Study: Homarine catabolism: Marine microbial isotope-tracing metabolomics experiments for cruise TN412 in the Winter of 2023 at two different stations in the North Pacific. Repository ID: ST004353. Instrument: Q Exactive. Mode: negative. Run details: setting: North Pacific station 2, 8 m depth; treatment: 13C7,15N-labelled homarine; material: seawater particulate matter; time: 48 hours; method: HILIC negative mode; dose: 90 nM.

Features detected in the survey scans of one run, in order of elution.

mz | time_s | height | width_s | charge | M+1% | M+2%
149.082 | 153 | 4.4e4 | 10 | - | - | -
117.020 | 155 | 6.0e4 | 5 | - | - | -
164.899 | 156 | 4.1e4 | 7 | - | - | -
74.993 | 157 | 8.7e4 | 32 | - | - | -
162.902 | 157 | 7.7e4 | 7 | - | - | -
112.039 | 157 | 6.0e4 | 40 | - | - | -
401.370 | 157 | 5.9e4 | 12 | - | - | -
119.048 | 157 | 5.0e4 | 42 | - | - | -
90.970 | 157 | 4.9e4 | 33 | - | - | -
73.016 | 157 | 4.5e4 | 17 | - | - | -
214.081 | 157 | 1.3e5 | 23 | - | - | -
100.001 | 160 | 4.5e4 | 20 | - | - | -
738.758 | 162 | 5.4e4 | 12 | - | - | -
61.037 | 162 | 4.6e4 | 12 | - | - | -
368.884 | 162 | 4.3e4 | 10 | - | - | -
137.071 | 162 | 4.0e4 | 9 | - | - | -
189.089 | 162 | 3.9e4 | 8 | - | - | -
122.054 | 163 | 4.2e4 | 10 | - | - | -
93.019 | 163 | 4.2e4 | 5 | - | - | -
300.980 | 164 | 1.5e5 | 5 | - | - | -
109.010 | 164 | 8.4e4 | 27 | - | - | -
107.037 | 164 | 7.8e4 | 35 | - | - | -
652.790 | 164 | 4.4e4 | 9 | - | - | -
100.003 | 164 | 4.2e4 | 16 | - | - | -
122.035 | 166 | 3.4e5 | 16 | - | - | -
108.019 | 166 | 2.1e5 | 28 | - | - | -
199.170 | 166 | 4.7e4 | 14 | - | - | -
239.140 | 166 | 4.2e4 | 5 | - | - | -
187.081 | 166 | 4.1e4 | 8 | - | - | -
125.035 | 167 | 1.8e5 | 26 | - | - | -
213.089 | 167 | 8.1e4 | 5 | - | - | -
71.013 | 167 | 4.5e4 | 12 | - | - | -
170.996 | 167 | 4.2e4 | 49 | - | - | -
176.046 | 168 | 3.9e4 | 9 | - | - | -
87.008 | 170 | 5.3e4 | 56 | - | - | -
218.105 | 170 | 4.7e4 | 23 | - | - | -
176.057 | 170 | 4.5e4 | 24 | - | - | -
312.902 | 170 | 3.9e4 | 6 | - | - | -
230.105 | 171 | 5.4e4 | 57 | - | - | -
154.998 | 171 | 4.2e4 | 5 | - | - | -
293.176 | 172 | 5.5e4 | 13 | - | - | -
137.071 | 172 | 5.1e4 | 25 | - | - | -
78.918 | 172 | 4.8e4 | 58 | - | - | -
237.089 | 172 | 4.6e4 | 16 | - | - | -
159.067 | 173 | 4.4e5 | 37 | 1 | 9 | -
67.029 | 173 | 1.9e5 | 40 | - | - | -
148.062 | 173 | 1.2e5 | 6 | - | - | -
201.078 | 173 | 8.2e4 | 6 | - | - | -
213.089 | 173 | 7.7e4 | 8 | - | - | -
203.093 | 173 | 7.5e4 | 30 | - | - | -
196.062 | 173 | 6.1e4 | 33 | - | - | -
243.100 | 173 | 6.0e4 | 25 | - | - | -
223.073 | 173 | 5.3e4 | 12 | - | - | -
110.071 | 173 | 5.2e4 | 9 | - | - | -
109.941 | 174 | 5.1e4 | 82 | - | - | -
337.906 | 175 | 1.8e5 | 12 | - | - | -
61.036 | 175 | 7.7e4 | 21 | - | - | -
215.010 | 175 | 6.8e4 | 48 | - | - | -
238.128 | 175 | 4.3e4 | 16 | - | - | -
402.872 | 175 | 4.0e4 | 10 | - | - | -
114.935 | 176 | 3.1e5 | 15 | - | - | -
61.001 | 176 | 1.7e5 | 8 | - | - | -
116.933 | 176 | 1.3e5 | 12 | - | - | -
123.901 | 176 | 6.3e4 | 16 | - | - | -
96.044 | 176 | 6.2e4 | 27 | - | - | -
154.061 | 176 | 4.7e4 | 13 | - | - | -
93.028 | 176 | 4.1e4 | 28 | - | - | -
339.904 | 178 | 8.6e4 | 12 | - | - | -
250.037 | 178 | 3.9e4 | 49 | - | - | -
453.851 | 178 | 6.5e4 | 15 | - | - | -
185.976 | 178 | 4.4e4 | 10 | - | - | -
771.744 | 179 | 5.7e4 | 9 | - | - | -
293.177 | 180 | 4.9e4 | 23 | - | - | -
142.040 | 181 | 8.2e4 | 38 | - | - | -
738.758 | 181 | 7.4e4 | 7 | - | - | -
117.045 | 181 | 6.9e4 | 15 | - | - | -
76.003 | 181 | 6.9e4 | 62 | - | - | -
178.062 | 181 | 5.4e4 | 18 | - | - | -
239.140 | 181 | 4.7e4 | 14 | - | - | -
348.388 | 181 | 4.7e4 | 8 | - | - | -
93.008 | 182 | 2.4e5 | 19 | - | - | -
135.067 | 182 | 2.0e5 | 45 | - | - | -
134.071 | 182 | 1.8e5 | 17 | - | - | -
133.040 | 182 | 1.7e5 | 15 | - | - | -
202.073 | 182 | 1.4e5 | 14 | - | - | -
187.062 | 182 | 1.4e5 | 31 | - | - | -
173.046 | 182 | 1.4e5 | 14 | - | - | -
160.062 | 182 | 1.3e5 | 11 | - | - | -
216.089 | 182 | 1.1e5 | 36 | - | - | -
183.067 | 182 | 1.1e5 | 11 | - | - | -
120.019 | 182 | 1.1e5 | 8 | - | - | -
151.062 | 182 | 9.6e4 | 8 | - | - | -
228.089 | 182 | 8.9e4 | 6 | - | - | -
149.082 | 182 | 8.1e4 | 55 | - | - | -
174.067 | 182 | 8.0e4 | 28 | - | - | -
199.073 | 182 | 7.9e4 | 11 | - | - | -
176.057 | 182 | 7.5e4 | 8 | - | - | -
178.073 | 182 | 7.4e4 | 11 | - | - | -
119.035 | 182 | 7.4e4 | 7 | - | - | -
93.019 | 182 | 7.2e4 | 12 | - | - | -
200.057 | 182 | 6.9e4 | 9 | - | - | -
193.073 | 182 | 6.6e4 | 19 | - | - | -
224.094 | 182 | 6.1e4 | 7 | - | - | -
149.054 | 182 | 5.3e4 | 12 | - | - | -
151.050 | 182 | 4.7e4 | 22 | - | - | -
83.043 | 182 | 4.4e4 | 28 | - | - | -
172.070 | 182 | 4.3e4 | 33 | - | - | -
237.089 | 182 | 4.3e4 | 13 | - | - | -
632.794 | 183 | 7.4e4 | 18 | - | - | -
61.017 | 184 | 3.2e5 | 7 | - | - | -
211.912 | 184 | 5.3e4 | 4 | - | - | -
125.071 | 184 | 5.2e4 | 43 | - | - | -
401.370 | 184 | 5.1e4 | 6 | - | - | -
158.035 | 184 | 4.2e4 | 8 | - | - | -
90.009 | 185 | 3.6e5 | 22 | - | - | -
186.078 | 185 | 3.4e5 | 15 | - | - | -
96.056 | 185 | 3.0e5 | 29 | - | - | -
162.067 | 185 | 2.9e5 | 15 | - | - | -
138.066 | 185 | 2.8e5 | 40 | - | - | -
146.072 | 185 | 2.7e5 | 13 | - | - | -
121.040 | 185 | 2.5e5 | 46 | - | - | -
177.078 | 185 | 2.4e5 | 28 | - | - | -
189.078 | 185 | 2.0e5 | 13 | - | - | -
119.060 | 185 | 1.7e5 | 20 | - | - | -
198.078 | 185 | 1.7e5 | 55 | - | - | -
89.013 | 185 | 1.6e5 | 11 | - | - | -
162.078 | 185 | 1.6e5 | 31 | - | - | -
161.083 | 185 | 1.6e5 | 34 | - | - | -
160.051 | 185 | 1.5e5 | 12 | - | - | -
119.024 | 185 | 1.5e5 | 12 | - | - | -
213.089 | 185 | 1.2e5 | 30 | - | - | -
107.037 | 185 | 1.2e5 | 13 | - | - | -
138.030 | 185 | 1.1e5 | 9 | - | - | -
204.089 | 185 | 1.0e5 | 10 | - | - | -
147.030 | 185 | 9.9e4 | 11 | - | - | -
191.093 | 185 | 9.8e4 | 19 | - | - | -
94.040 | 185 | 9.5e4 | 9 | - | - | -
117.020 | 185 | 9.4e4 | 13 | - | - | -
122.071 | 185 | 9.2e4 | 23 | - | - | -
188.094 | 185 | 8.6e4 | 10 | - | - | -
201.089 | 185 | 7.7e4 | 24 | - | - | -
169.051 | 185 | 7.5e4 | 16 | - | - | -
132.039 | 185 | 7.4e4 | 30 | - | - | -
187.073 | 185 | 7.2e4 | 25 | - | - | -
115.050 | 185 | 6.9e4 | 40 | - | - | -
155.036 | 185 | 6.6e4 | 30 | - | - | -
227.105 | 185 | 6.6e4 | 20 | - | - | -
179.057 | 185 | 6.0e4 | 11 | - | - | -
241.084 | 185 | 5.7e4 | 24 | - | - | -
159.030 | 185 | 5.7e4 | 25 | - | - | -
176.046 | 185 | 5.4e4 | 9 | - | - | -
154.061 | 185 | 5.2e4 | 10 | - | - | -
110.071 | 185 | 5.0e4 | 10 | - | - | -
132.019 | 185 | 4.8e4 | 48 | - | - | -
93.028 | 185 | 4.7e4 | 9 | - | - | -
100.001 | 185 | 4.2e4 | 13 | - | - | -
252.101 | 185 | 4.1e4 | 9 | - | - | -
127.050 | 186 | 1.0e5 | 7 | - | - | -
164.046 | 186 | 8.9e4 | 14 | - | - | -
61.027 | 186 | 8.6e4 | 42 | - | - | -
191.057 | 186 | 5.9e4 | 32 | - | - | -
73.016 | 186 | 4.9e4 | 25 | - | - | -
108.044 | 186 | 4.5e4 | 21 | - | - | -
122.035 | 187 | 4.2e5 | 7 | - | - | -
97.040 | 187 | 3.0e5 | 28 | - | - | -
125.035 | 187 | 2.1e5 | 16 | - | - | -
112.051 | 187 | 1.4e5 | 5 | - | - | -
94.004 | 187 | 1.4e5 | 5 | - | - | -
96.008 | 187 | 1.2e5 | 8 | - | - | -
137.046 | 187 | 1.2e5 | 13 | - | - | -
140.046 | 187 | 1.1e5 | 14 | - | - | -
166.062 | 187 | 9.0e4 | 34 | - | - | -
146.046 | 187 | 6.7e4 | 28 | - | - | -
164.057 | 187 | 5.1e4 | 7 | - | - | -
61.002 | 188 | 1.6e5 | 6 | - | - | -
124.990 | 188 | 1.0e5 | 11 | - | - | -
61.036 | 189 | 8.5e4 | 37 | - | - | -
211.073 | 192 | 4.7e4 | 33 | - | - | -
121.029 | 194 | 1.5e5 | 50 | - | - | -
214.081 | 195 | 9.2e4 | 6 | - | - | -
151.039 | 195 | 4.7e4 | 23 | - | - | -
122.035 | 198 | 3.2e5 | 24 | - | - | -
61.017 | 198 | 2.1e5 | 16 | - | - | -
108.019 | 198 | 1.8e5 | 8 | - | - | -
107.037 | 198 | 1.1e5 | 29 | - | - | -
85.040 | 198 | 6.9e4 | 5 | - | - | -
151.050 | 198 | 5.1e4 | 5 | - | - | -
61.002 | 200 | 1.8e5 | 9 | - | - | -
199.062 | 200 | 4.2e4 | 5 | - | - | -
127.003 | 201 | 5.0e4 | 18 | - | - | -
112.039 | 201 | 4.0e4 | 38 | - | - | -
146.024 | 202 | 4.5e4 | 10 | - | - | -
300.979 | 203 | 1.1e5 | 4 | - | - | -
196.062 | 203 | 6.1e4 | 19 | - | - | -
71.013 | 203 | 4.5e4 | 19 | - | - | -
76.987 | 205 | 1.8e5 | 21 | - | - | -
143.035 | 205 | 4.7e4 | 22 | - | - | -
119.048 | 207 | 4.9e4 | 15 | - | - | -
131.043 | 207 | 4.4e4 | 32 | - | - | -
103.029 | 207 | 3.9e4 | 5 | - | - | -
